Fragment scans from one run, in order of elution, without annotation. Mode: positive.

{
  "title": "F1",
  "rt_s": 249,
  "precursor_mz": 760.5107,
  "mz_values": [184.073, 339.290, 393.299, 601.481, 619.489, 724.489, 742.501, 760.514],
  "intensity_values": [39, 45, 51, 599, 31, 24, 571, 999]
}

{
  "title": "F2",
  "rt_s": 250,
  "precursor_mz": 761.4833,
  "mz_values": [179.106, 184.074, 219.174, 394.305, 601.482, 602.483, 688.393, 725.496, 743.505, 744.455],
  "intensity_values": [50, 49, 999, 42, 60, 794, 41, 43, 729, 98]
}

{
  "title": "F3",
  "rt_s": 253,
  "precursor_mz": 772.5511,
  "mz_values": [184.073, 589.467, 613.479, 631.489, 713.473, 754.535, 772.544],
  "intensity_values": [101, 10, 26, 32, 13, 188, 999]
}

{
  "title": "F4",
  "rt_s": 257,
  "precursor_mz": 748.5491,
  "mz_values": [184.073, 589.484, 607.487, 730.536, 748.547],
  "intensity_values": [153, 10, 13, 174, 999]
}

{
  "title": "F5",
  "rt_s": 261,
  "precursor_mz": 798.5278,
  "mz_values": [149.022, 167.033, 184.072, 279.163, 391.283, 615.492, 639.496, 657.511, 739.475, 780.537],
  "intensity_values": [172, 62, 285, 73, 999, 64, 192, 140, 86, 641]
}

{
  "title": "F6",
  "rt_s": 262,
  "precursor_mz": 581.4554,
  "mz_values": [59.063, 59.071, 88.113, 301.143, 302.138, 302.154, 303.144, 413.268, 461.273, 563.402, 581.447],
  "intensity_values": [63, 15, 12, 145, 116, 44, 200, 18, 19, 21, 999]
}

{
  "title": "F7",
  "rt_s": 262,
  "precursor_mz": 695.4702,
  "mz_values": [59.060, 59.067, 184.073, 219.174, 353.169, 417.338, 527.226, 580.538, 622.388, 639.330, 695.478],
  "intensity_values": [16, 31, 25, 350, 14, 36, 17, 270, 69, 25, 999]
}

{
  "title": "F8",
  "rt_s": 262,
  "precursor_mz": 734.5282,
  "mz_values": [184.072, 309.243, 311.259, 313.280, 411.313, 435.356, 552.342, 574.501, 575.475, 716.492, 716.554, 717.468, 717.484, 734.518],
  "intensity_values": [93, 54, 25, 21, 15, 15, 22, 14, 136, 115, 39, 25, 17, 999]
}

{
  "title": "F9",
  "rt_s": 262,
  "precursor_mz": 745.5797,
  "mz_values": [184.074, 185.072, 219.175, 562.447, 604.494, 604.537, 630.562, 727.505, 727.535, 745.589],
  "intensity_values": [545, 47, 86, 89, 88, 39, 48, 152, 52, 999]
}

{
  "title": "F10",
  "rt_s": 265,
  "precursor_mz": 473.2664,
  "mz_values": [59.062, 88.112, 195.073, 316.186, 413.259, 473.267],
  "intensity_values": [161, 18, 67, 17, 252, 999]
}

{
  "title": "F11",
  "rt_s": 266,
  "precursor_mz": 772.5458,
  "mz_values": [184.072, 589.467, 613.478, 631.488, 754.535, 772.546],
  "intensity_values": [144, 7, 23, 20, 167, 999]
}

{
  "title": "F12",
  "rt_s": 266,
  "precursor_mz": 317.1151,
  "mz_values": [59.064, 88.111, 111.038, 216.082, 256.968, 275.154, 282.241, 317.116],
  "intensity_values": [27, 13, 22, 21, 181, 59, 36, 999]
}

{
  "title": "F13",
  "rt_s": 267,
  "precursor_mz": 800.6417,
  "mz_values": [184.072, 391.286, 392.290, 393.291, 641.513, 659.525, 764.526, 782.566],
  "intensity_values": [279, 54, 69, 59, 241, 132, 61, 999]
}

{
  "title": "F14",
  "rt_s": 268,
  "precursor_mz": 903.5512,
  "mz_values": [603.541, 604.536, 643.511, 643.545, 814.579, 818.528, 827.602, 843.476, 845.453, 845.604, 845.629, 867.485, 886.537],
  "intensity_values": [446, 999, 58, 58, 43, 54, 55, 66, 44, 44, 98, 45, 102]
}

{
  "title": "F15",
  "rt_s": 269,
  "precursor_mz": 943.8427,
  "mz_values": [59.062, 184.075, 683.528, 884.290, 943.843],
  "intensity_values": [43, 15, 6, 13, 999]
}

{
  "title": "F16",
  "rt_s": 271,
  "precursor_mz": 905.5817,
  "mz_values": [603.542, 604.542, 605.543, 606.553, 645.549, 818.534, 820.547, 845.495, 846.474, 847.530, 847.574, 887.515, 902.703, 905.577],
  "intensity_values": [18, 24, 30, 34, 31, 15, 21, 19, 15, 84, 14, 14, 19, 999]
}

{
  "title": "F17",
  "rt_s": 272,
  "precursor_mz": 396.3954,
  "mz_values": [59.063, 295.191, 338.353, 379.373, 396.396],
  "intensity_values": [812, 35, 110, 59, 999]
}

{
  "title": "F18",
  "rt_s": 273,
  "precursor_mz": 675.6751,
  "mz_values": [184.072, 185.076, 285.168, 321.312, 338.340, 397.282, 629.483, 658.529, 675.671],
  "intensity_values": [304, 63, 62, 94, 999, 65, 41, 83, 587]
}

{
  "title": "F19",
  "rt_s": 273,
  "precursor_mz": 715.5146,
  "mz_values": [59.066, 184.072, 324.325, 420.339, 437.347, 573.491, 574.453, 574.488, 715.514],
  "intensity_values": [23, 60, 16, 18, 12, 28, 125, 301, 999]
}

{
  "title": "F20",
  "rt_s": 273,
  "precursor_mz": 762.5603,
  "mz_values": [184.072, 341.303, 413.267, 425.339, 603.490, 621.498, 726.512, 744.483, 744.536, 745.489, 762.554],
  "intensity_values": [114, 15, 8, 21, 48, 42, 16, 10, 175, 23, 999]
}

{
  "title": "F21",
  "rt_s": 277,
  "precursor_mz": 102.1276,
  "mz_values": [60.047, 60.084, 102.129],
  "intensity_values": [607, 267, 999]
}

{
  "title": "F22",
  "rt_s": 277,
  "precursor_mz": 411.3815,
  "mz_values": [67.056, 88.114, 95.083, 109.101, 127.117, 149.015, 159.122, 245.222, 301.146, 393.359, 393.379, 393.393, 393.405, 411.378],
  "intensity_values": [78, 51, 71, 392, 61, 67, 58, 38, 85, 149, 94, 59, 139, 999]
}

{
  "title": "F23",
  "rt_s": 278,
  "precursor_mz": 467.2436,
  "mz_values": [189.027, 409.363, 426.342, 449.416, 450.373, 467.243],
  "intensity_values": [6, 8, 113, 20, 9, 999]
}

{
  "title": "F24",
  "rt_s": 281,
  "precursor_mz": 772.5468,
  "mz_values": [184.073, 589.481, 613.483, 631.494, 713.476, 754.533, 772.547],
  "intensity_values": [117, 22, 11, 21, 26, 131, 999]
}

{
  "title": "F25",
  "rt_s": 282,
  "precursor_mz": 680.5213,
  "mz_values": [59.063, 60.065, 184.072, 509.183, 565.247, 621.310, 622.315, 678.195, 680.523],
  "intensity_values": [575, 42, 194, 196, 151, 999, 65, 61, 256]
}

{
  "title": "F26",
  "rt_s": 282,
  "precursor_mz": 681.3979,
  "mz_values": [223.052, 271.207, 279.115, 335.178, 453.123, 509.186, 565.248, 621.310, 622.316],
  "intensity_values": [47, 59, 68, 109, 119, 403, 398, 999, 54]
}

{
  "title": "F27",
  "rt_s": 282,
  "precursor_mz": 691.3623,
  "mz_values": [69.046, 71.063, 184.074, 301.139, 339.308, 413.268, 509.176, 621.323, 623.306, 632.453, 661.411, 691.359],
  "intensity_values": [9, 150, 32, 36, 6, 93, 9, 9, 7, 10, 11, 999]
}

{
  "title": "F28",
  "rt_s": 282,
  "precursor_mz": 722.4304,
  "mz_values": [102.129, 509.185, 565.250, 621.311, 722.428],
  "intensity_values": [275, 54, 45, 625, 999]
}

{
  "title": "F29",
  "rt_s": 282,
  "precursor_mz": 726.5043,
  "mz_values": [184.072, 339.291, 585.486, 644.297, 685.237, 726.508],
  "intensity_values": [131, 59, 325, 184, 63, 999]
}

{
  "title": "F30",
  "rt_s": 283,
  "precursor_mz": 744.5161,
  "mz_values": [184.074, 339.290, 585.487, 601.511, 603.500, 643.290, 726.502, 744.522],
  "intensity_values": [89, 36, 211, 16, 122, 123, 310, 999]
}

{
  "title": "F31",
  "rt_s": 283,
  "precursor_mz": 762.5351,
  "mz_values": [184.072, 311.258, 337.275, 341.306, 395.320, 603.498, 621.498, 726.512, 744.525, 745.498, 762.544],
  "intensity_values": [90, 86, 91, 33, 34, 427, 58, 20, 492, 41, 999]
}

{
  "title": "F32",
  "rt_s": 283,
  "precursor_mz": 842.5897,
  "mz_values": [184.073, 700.461, 701.536, 806.554, 824.574, 842.584],
  "intensity_values": [108, 20, 10, 10, 169, 999]
}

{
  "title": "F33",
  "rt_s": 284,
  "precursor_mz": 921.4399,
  "mz_values": [301.141, 643.292, 921.445],
  "intensity_values": [170, 999, 629]
}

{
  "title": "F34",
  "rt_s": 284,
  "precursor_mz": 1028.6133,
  "mz_values": [509.186, 565.248, 621.312, 638.337, 1028.609],
  "intensity_values": [46, 99, 999, 326, 182]
}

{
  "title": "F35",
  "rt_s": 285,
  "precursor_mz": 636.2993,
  "mz_values": [184.074, 335.175, 493.424, 495.437, 509.157, 509.168, 565.240, 565.261, 618.455, 618.509, 619.275, 619.297, 621.312, 622.297],
  "intensity_values": [687, 165, 75, 226, 76, 127, 81, 81, 112, 112, 56, 337, 999, 56]
}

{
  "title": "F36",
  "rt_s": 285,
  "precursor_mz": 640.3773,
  "mz_values": [454.126, 455.128, 510.188, 511.191, 566.250, 567.253, 622.312, 623.315],
  "intensity_values": [41, 48, 126, 220, 66, 227, 63, 999]
}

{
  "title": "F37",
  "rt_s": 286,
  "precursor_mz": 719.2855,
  "mz_values": [184.073, 701.556, 719.278],
  "intensity_values": [680, 154, 999]
}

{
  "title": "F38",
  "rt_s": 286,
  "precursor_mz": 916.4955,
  "mz_values": [509.182, 565.245, 621.308, 638.335, 916.501],
  "intensity_values": [60, 94, 999, 376, 100]
}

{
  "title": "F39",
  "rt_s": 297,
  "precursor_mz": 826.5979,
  "mz_values": [184.072, 643.507, 767.491, 808.584, 826.586],
  "intensity_values": [105, 33, 61, 282, 999]
}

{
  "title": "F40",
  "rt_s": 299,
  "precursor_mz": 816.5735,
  "mz_values": [184.072, 341.304, 395.314, 633.514, 657.505, 675.519, 687.380, 757.492, 758.534, 780.554, 782.568, 798.559, 799.540, 816.569],
  "intensity_values": [123, 13, 10, 13, 29, 36, 11, 17, 28, 18, 54, 178, 11, 999]
}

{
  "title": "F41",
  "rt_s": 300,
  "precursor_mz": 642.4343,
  "mz_values": [105.070, 111.052, 505.345, 519.315, 548.524, 625.413, 625.478, 625.531, 642.436],
  "intensity_values": [98, 40, 139, 62, 51, 999, 158, 68, 785]
}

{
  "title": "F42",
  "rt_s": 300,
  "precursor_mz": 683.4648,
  "mz_values": [59.061, 301.136, 409.261, 495.395, 500.486, 623.305, 624.479, 624.502, 683.468],
  "intensity_values": [33, 16, 14, 15, 36, 111, 55, 17, 999]
}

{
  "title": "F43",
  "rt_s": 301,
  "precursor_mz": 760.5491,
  "mz_values": [184.073, 601.518, 619.504, 702.502, 742.539, 760.547],
  "intensity_values": [200, 603, 73, 216, 922, 999]
}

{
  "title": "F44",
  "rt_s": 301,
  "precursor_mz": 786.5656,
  "mz_values": [184.072, 627.524, 645.537, 728.520, 768.549, 786.563],
  "intensity_values": [141, 59, 36, 479, 193, 999]
}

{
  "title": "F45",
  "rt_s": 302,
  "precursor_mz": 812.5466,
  "mz_values": [184.073, 311.255, 313.272, 337.277, 361.273, 385.273, 387.289, 627.531, 753.453, 777.486, 794.565, 795.505, 795.533, 812.556],
  "intensity_values": [58, 70, 195, 46, 51, 143, 100, 48, 68, 28, 127, 73, 54, 999]
}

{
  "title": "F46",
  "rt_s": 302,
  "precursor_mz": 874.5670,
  "mz_values": [184.071, 575.499, 577.492, 597.482, 603.534, 691.539, 798.573, 814.480, 816.537, 816.576, 816.620, 856.562, 856.642, 874.574],
  "intensity_values": [46, 85, 13, 22, 40, 19, 29, 21, 20, 104, 13, 19, 17, 999]
}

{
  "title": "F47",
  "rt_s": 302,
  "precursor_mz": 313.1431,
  "mz_values": [91.056, 149.023, 183.101, 205.084, 296.200, 313.140],
  "intensity_values": [742, 999, 65, 349, 103, 495]
}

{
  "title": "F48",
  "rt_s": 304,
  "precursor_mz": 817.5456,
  "mz_values": [163.111, 184.074, 219.174, 364.186, 470.225, 526.290, 576.272, 632.328, 688.398, 744.455, 800.519, 817.550],
  "intensity_values": [53, 27, 189, 56, 111, 127, 46, 136, 495, 241, 111, 999]
}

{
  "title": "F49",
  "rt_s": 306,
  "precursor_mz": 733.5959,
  "mz_values": [184.073, 675.542, 733.586],
  "intensity_values": [239, 999, 235]
}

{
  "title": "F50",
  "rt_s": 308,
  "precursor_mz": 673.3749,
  "mz_values": [183.104, 184.072, 279.147, 369.359, 532.447, 656.511],
  "intensity_values": [390, 832, 241, 555, 999, 555]
}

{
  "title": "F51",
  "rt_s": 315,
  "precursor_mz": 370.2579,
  "mz_values": [59.061, 118.919, 162.945, 163.955, 227.130, 262.243, 262.255, 353.334, 353.358, 361.251, 370.257],
  "intensity_values": [48, 41, 214, 32, 170, 41, 39, 212, 71, 340, 999]
}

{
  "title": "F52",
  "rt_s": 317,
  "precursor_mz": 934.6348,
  "mz_values": [415.178, 471.235, 527.299, 563.232, 581.232, 619.280, 637.300, 675.353, 693.368, 731.416, 749.424, 787.471, 805.496, 934.639],
  "intensity_values": [39, 50, 87, 26, 37, 29, 62, 46, 108, 70, 168, 22, 67, 999]
}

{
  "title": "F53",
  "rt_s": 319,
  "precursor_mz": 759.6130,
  "mz_values": [184.073, 363.288, 364.295, 574.485, 600.504, 617.516, 618.513, 640.461, 699.537, 701.559, 741.531],
  "intensity_values": [229, 91, 78, 58, 173, 103, 999, 61, 192, 706, 160]
}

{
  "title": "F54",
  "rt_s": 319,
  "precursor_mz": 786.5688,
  "mz_values": [184.073, 627.531, 645.545, 728.521, 768.549, 786.565],
  "intensity_values": [129, 157, 329, 767, 173, 999]
}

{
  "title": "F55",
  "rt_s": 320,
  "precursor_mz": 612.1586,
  "mz_values": [207.038, 223.066, 266.994, 281.049, 297.077, 297.091, 355.070, 356.083, 357.062, 373.079, 457.014, 595.130, 595.359, 612.160],
  "intensity_values": [105, 211, 45, 391, 232, 118, 857, 69, 69, 35, 78, 356, 134, 999]
}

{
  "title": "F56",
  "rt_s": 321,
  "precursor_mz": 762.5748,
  "mz_values": [184.072, 704.520, 762.569],
  "intensity_values": [160, 999, 342]
}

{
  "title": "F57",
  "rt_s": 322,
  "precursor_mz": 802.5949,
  "mz_values": [184.073, 643.528, 661.536, 742.463, 784.580, 802.590],
  "intensity_values": [143, 25, 10, 8, 183, 999]
}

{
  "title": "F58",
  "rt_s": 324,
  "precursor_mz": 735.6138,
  "mz_values": [184.073, 339.290, 340.291, 549.488, 550.490, 576.504, 594.512, 677.556],
  "intensity_values": [266, 82, 71, 186, 999, 57, 182, 973]
}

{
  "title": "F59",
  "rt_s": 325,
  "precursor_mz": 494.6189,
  "mz_values": [141.127, 167.991, 183.141, 224.129, 238.245, 270.246, 293.180, 325.224, 459.393, 476.216, 476.407, 476.452, 477.317, 477.405],
  "intensity_values": [167, 304, 143, 211, 163, 231, 241, 423, 226, 639, 384, 998, 384, 999]
}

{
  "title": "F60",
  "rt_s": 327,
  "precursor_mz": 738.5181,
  "mz_values": [184.073, 549.486, 555.441, 597.475, 679.432, 704.523, 705.526, 721.507, 738.508],
  "intensity_values": [47, 455, 55, 180, 63, 36, 36, 36, 999]
}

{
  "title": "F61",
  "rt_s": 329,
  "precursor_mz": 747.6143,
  "mz_values": [184.074, 575.504, 606.517, 689.557, 729.530],
  "intensity_values": [263, 128, 139, 999, 59]
}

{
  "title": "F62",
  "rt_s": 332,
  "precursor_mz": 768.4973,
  "mz_values": [162.956, 184.072, 627.529, 709.422],
  "intensity_values": [61, 343, 999, 669]
}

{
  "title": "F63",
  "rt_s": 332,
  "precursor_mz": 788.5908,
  "mz_values": [184.073, 730.538, 788.588],
  "intensity_values": [148, 999, 269]
}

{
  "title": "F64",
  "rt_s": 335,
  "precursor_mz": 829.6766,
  "mz_values": [184.073, 185.076, 476.316, 477.319, 548.472, 575.283, 769.491, 811.604],
  "intensity_values": [568, 57, 61, 66, 52, 58, 125, 999]
}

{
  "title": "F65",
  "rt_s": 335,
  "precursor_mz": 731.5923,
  "mz_values": [125.000, 184.073, 185.075, 495.326, 729.209],
  "intensity_values": [93, 999, 459, 42, 145]
}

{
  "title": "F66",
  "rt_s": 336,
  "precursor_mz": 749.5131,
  "mz_values": [184.072, 313.275, 339.289, 450.309, 476.316, 547.478, 564.505, 566.508, 608.494, 608.536, 622.396, 638.245, 730.537, 731.522],
  "intensity_values": [531, 965, 999, 80, 872, 149, 583, 69, 59, 89, 266, 93, 74, 99]
}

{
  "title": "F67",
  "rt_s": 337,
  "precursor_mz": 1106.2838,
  "mz_values": [184.073, 569.457, 693.450, 718.541, 730.538, 731.532, 752.518, 753.521, 1106.290],
  "intensity_values": [76, 79, 108, 89, 875, 100, 999, 97, 523]
}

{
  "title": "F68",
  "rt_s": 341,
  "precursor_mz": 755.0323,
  "mz_values": [184.072, 185.077, 719.472, 730.535, 731.546, 752.514, 753.518, 755.031],
  "intensity_values": [999, 57, 41, 139, 120, 190, 139, 99]
}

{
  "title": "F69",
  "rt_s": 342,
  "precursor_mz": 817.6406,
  "mz_values": [184.072, 219.175, 339.289, 340.294, 363.291, 364.294, 470.233, 576.272, 632.330, 688.397, 730.536, 759.570, 782.549, 800.548],
  "intensity_values": [124, 140, 996, 964, 682, 735, 232, 999, 435, 313, 801, 183, 184, 870]
}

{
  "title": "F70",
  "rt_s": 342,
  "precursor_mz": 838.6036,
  "mz_values": [184.073, 780.551, 838.593],
  "intensity_values": [104, 999, 345]
}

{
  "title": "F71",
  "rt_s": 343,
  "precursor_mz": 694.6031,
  "mz_values": [125.000, 184.072, 185.075, 186.077, 187.080, 579.535],
  "intensity_values": [41, 999, 563, 324, 56, 311]
}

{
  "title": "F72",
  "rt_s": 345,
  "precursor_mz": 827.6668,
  "mz_values": [184.073, 185.075, 769.556, 809.586],
  "intensity_values": [633, 63, 492, 999]
}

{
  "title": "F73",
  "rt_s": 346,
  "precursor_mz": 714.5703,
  "mz_values": [184.072, 341.303, 542.493, 573.485, 666.481, 703.573],
  "intensity_values": [198, 56, 103, 999, 194, 605]
}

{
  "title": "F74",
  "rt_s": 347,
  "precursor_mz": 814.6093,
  "mz_values": [184.073, 756.552, 796.584, 814.600],
  "intensity_values": [129, 999, 43, 292]
}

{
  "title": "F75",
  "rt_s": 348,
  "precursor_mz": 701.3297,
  "mz_values": [184.074, 285.243, 286.245, 559.473, 560.477],
  "intensity_values": [201, 51, 57, 56, 999]
}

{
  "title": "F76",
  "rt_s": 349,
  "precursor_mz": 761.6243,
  "mz_values": [184.073, 703.574],
  "intensity_values": [225, 999]
}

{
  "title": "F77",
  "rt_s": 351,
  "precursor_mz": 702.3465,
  "mz_values": [184.073, 547.462, 561.484, 576.509, 685.549],
  "intensity_values": [999, 66, 495, 50, 72]
}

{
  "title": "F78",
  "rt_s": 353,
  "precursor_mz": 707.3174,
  "mz_values": [125.000, 184.073, 185.076, 705.285],
  "intensity_values": [83, 999, 426, 98]
}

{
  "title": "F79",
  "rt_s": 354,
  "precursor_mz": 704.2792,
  "mz_values": [184.073, 185.076, 686.568],
  "intensity_values": [999, 217, 49]
}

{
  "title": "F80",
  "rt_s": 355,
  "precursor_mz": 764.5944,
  "mz_values": [184.073, 623.502, 706.537],
  "intensity_values": [170, 215, 999]
}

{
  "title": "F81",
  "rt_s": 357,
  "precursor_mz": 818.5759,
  "mz_values": [184.073, 339.289, 365.304, 602.521, 629.555, 733.553, 760.569, 783.550, 801.564, 818.571],
  "intensity_values": [126, 156, 168, 9, 12, 25, 39, 22, 68, 999]
}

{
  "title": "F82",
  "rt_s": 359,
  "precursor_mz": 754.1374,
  "mz_values": [146.982, 184.073, 549.486, 571.470, 695.463, 732.558],
  "intensity_values": [124, 91, 261, 780, 999, 51]
}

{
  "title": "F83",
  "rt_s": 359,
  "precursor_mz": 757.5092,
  "mz_values": [125.000, 184.073, 185.076, 755.138],
  "intensity_values": [54, 999, 349, 89]
}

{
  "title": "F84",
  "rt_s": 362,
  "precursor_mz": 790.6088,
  "mz_values": [184.073, 732.551, 790.604],
  "intensity_values": [140, 999, 180]
}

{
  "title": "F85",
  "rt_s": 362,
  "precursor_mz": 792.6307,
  "mz_values": [184.073, 603.531, 733.557, 734.560],
  "intensity_values": [110, 83, 141, 999]
}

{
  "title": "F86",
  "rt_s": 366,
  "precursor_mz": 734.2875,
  "mz_values": [125.000, 184.073, 185.076, 186.078, 732.217],
  "intensity_values": [54, 999, 474, 212, 62]
}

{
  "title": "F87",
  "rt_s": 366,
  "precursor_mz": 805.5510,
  "mz_values": [146.982, 184.073, 621.460, 621.493, 622.468, 622.494, 722.565, 732.556, 733.561, 745.486, 746.484, 747.559, 782.576, 805.556],
  "intensity_values": [5, 55, 6, 10, 20, 61, 13, 51, 14, 6, 100, 9, 17, 999]
}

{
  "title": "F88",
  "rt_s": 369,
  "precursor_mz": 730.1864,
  "mz_values": [184.073, 185.078, 589.508],
  "intensity_values": [999, 69, 87]
}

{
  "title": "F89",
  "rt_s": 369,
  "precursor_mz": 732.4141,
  "mz_values": [86.098, 125.000, 184.073, 184.856, 184.965, 185.065, 185.167, 496.339, 730.219],
  "intensity_values": [50, 111, 999, 95, 51, 90, 68, 94, 209]
}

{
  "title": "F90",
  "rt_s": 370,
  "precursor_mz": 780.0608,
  "mz_values": [146.985, 184.074, 185.076, 575.503, 591.533, 597.483, 721.474, 721.557, 722.554, 758.561, 759.569, 760.572, 780.056],
  "intensity_values": [96, 473, 75, 227, 100, 822, 990, 122, 52, 588, 999, 464, 64]
}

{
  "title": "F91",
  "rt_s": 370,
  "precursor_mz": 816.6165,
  "mz_values": [184.073, 758.570, 816.620],
  "intensity_values": [132, 999, 239]
}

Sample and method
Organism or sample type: Homo sapiens
Treatment: BSA-oleate
Dose: 200 µM oleate for 24 h
Strain: HuH-7_Lok
Material: HuH-7_Lok liver cell line cells
Medium: delipidated serum DMEM
Genotype: vector control
Title: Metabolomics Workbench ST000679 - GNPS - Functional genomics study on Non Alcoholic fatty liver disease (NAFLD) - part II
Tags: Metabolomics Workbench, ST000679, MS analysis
